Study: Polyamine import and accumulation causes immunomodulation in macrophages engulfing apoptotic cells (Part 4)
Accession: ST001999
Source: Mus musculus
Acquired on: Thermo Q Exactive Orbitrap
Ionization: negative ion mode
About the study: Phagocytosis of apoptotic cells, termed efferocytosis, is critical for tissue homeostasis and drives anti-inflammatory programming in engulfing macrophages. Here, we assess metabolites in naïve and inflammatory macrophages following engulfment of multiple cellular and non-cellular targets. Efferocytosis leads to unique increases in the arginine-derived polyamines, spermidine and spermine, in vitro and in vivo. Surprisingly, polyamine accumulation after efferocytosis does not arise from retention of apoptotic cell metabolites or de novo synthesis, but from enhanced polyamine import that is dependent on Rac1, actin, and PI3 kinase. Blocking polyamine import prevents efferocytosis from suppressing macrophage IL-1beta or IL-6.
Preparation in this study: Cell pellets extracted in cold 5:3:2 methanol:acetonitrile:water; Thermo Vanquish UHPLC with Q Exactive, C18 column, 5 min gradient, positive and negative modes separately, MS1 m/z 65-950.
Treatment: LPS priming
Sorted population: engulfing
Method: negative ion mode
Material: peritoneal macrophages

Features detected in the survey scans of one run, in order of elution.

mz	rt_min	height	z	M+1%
207.088	2.25	6.7e3	-	-
104.011	2.26	8.7e3	-	-
125.009	2.26	1.3e4	-	-
242.104	2.26	7.9e3	-	-
99.006	2.27	2.0e4	-	-
145.058	2.27	1.2e4	-	-
392.308	2.27	9.5e3	-	-
205.159	2.28	7.3e4	-	-
226.092	2.28	8.9e3	-	-
185.065	2.28	8.3e3	-	-
443.241	2.29	5.0e4	1	29
92.010	2.29	2.7e4	-	-
116.923	2.29	2.5e4	-	-
362.285	2.29	1.9e4	-	-
153.991	2.29	1.2e4	-	-
253.120	2.29	1.2e4	-	-
219.088	2.29	1.0e4	-	-
389.335	2.29	9.2e3	-	-
244.083	2.29	8.9e3	-	-
150.049	2.29	8.6e3	-	-
176.065	2.29	7.7e3	-	-
83.021	2.29	2.2e4	-	-
107.031	2.29	1.6e4	-	-
226.109	2.29	1.3e4	-	-
172.050	2.29	1.2e4	-	-
169.014	2.29	1.1e4	-	-
182.056	2.29	9.6e3	-	-
147.019	2.29	7.6e3	-	-
85.998	2.30	1.2e4	-	-
67.000	2.30	9.6e3	-	-
98.042	2.30	8.1e3	-	-
165.985	2.31	1.6e4	-	-
274.144	2.31	1.3e4	-	-
76.002	2.31	1.1e4	-	-
201.041	2.31	1.1e4	-	-
195.067	2.31	8.5e3	-	-
391.305	2.31	3.9e4	-	-
108.046	2.31	2.5e4	-	-
366.267	2.31	1.8e4	-	-
231.099	2.31	1.2e4	-	-
131.024	2.31	1.1e4	-	-
187.025	2.31	1.0e4	-	-
159.999	2.31	1.0e4	-	-
276.100	2.31	8.5e3	-	-
146.022	2.32	1.6e4	-	-
199.169	2.33	1.1e5	-	-
82.003	2.33	1.2e4	-	-
239.068	2.33	1.1e4	-	-
132.922	2.33	9.3e3	-	-
160.934	2.33	8.9e3	-	-
137.082	2.33	8.1e3	-	-
116.923	2.33	2.7e4	-	-
297.243	2.33	2.5e4	-	-
242.115	2.33	9.0e3	-	-
96.027	2.33	8.9e3	-	-
168.988	2.33	8.3e3	-	-
122.022	2.34	1.3e4	-	-
69.016	2.34	1.3e4	-	-
509.361	2.35	1.7e4	-	-
190.036	2.35	1.4e4	-	-
392.308	2.35	1.2e4	-	-
168.999	2.35	1.5e4	-	-
124.026	2.35	1.2e4	-	-
160.038	2.35	1.1e4	-	-
106.070	2.35	1.1e4	-	-
114.005	2.36	1.3e4	-	-
150.017	2.36	9.3e3	-	-
217.072	2.37	9.4e3	-	-
133.022	2.37	8.7e3	-	-
133.027	2.38	1.6e4	-	-
148.025	2.38	1.2e4	-	-
534.408	2.39	1.7e4	-	-
102.001	2.39	1.4e4	-	-
179.020	2.39	1.3e4	-	-
147.038	2.39	1.1e4	-	-
193.036	2.39	9.2e3	-	-
182.056	2.39	8.6e3	-	-
165.004	2.40	1.7e4	-	-
135.042	2.40	1.6e4	-	-
104.011	2.40	1.4e4	-	-
417.340	2.40	1.2e4	-	-
202.109	2.40	1.0e4	-	-
116.931	2.41	2.6e4	-	-
116.930	2.41	1.8e4	-	-
216.052	2.41	1.4e4	-	-
137.082	2.41	1.2e4	-	-
533.350	2.41	1.0e4	-	-
114.029	2.41	9.1e3	-	-
116.924	2.42	3.4e4	-	-
213.052	2.42	1.3e4	-	-
170.071	2.42	1.3e4	-	-
226.092	2.42	1.3e4	-	-
226.109	2.42	1.1e4	-	-
213.185	2.43	3.9e4	-	-
114.008	2.43	2.9e4	-	-
129.019	2.43	1.1e4	-	-
102.955	2.43	9.4e3	-	-
219.088	2.43	1.8e4	-	-
105.019	2.43	1.6e4	-	-
151.069	2.43	1.1e4	-	-
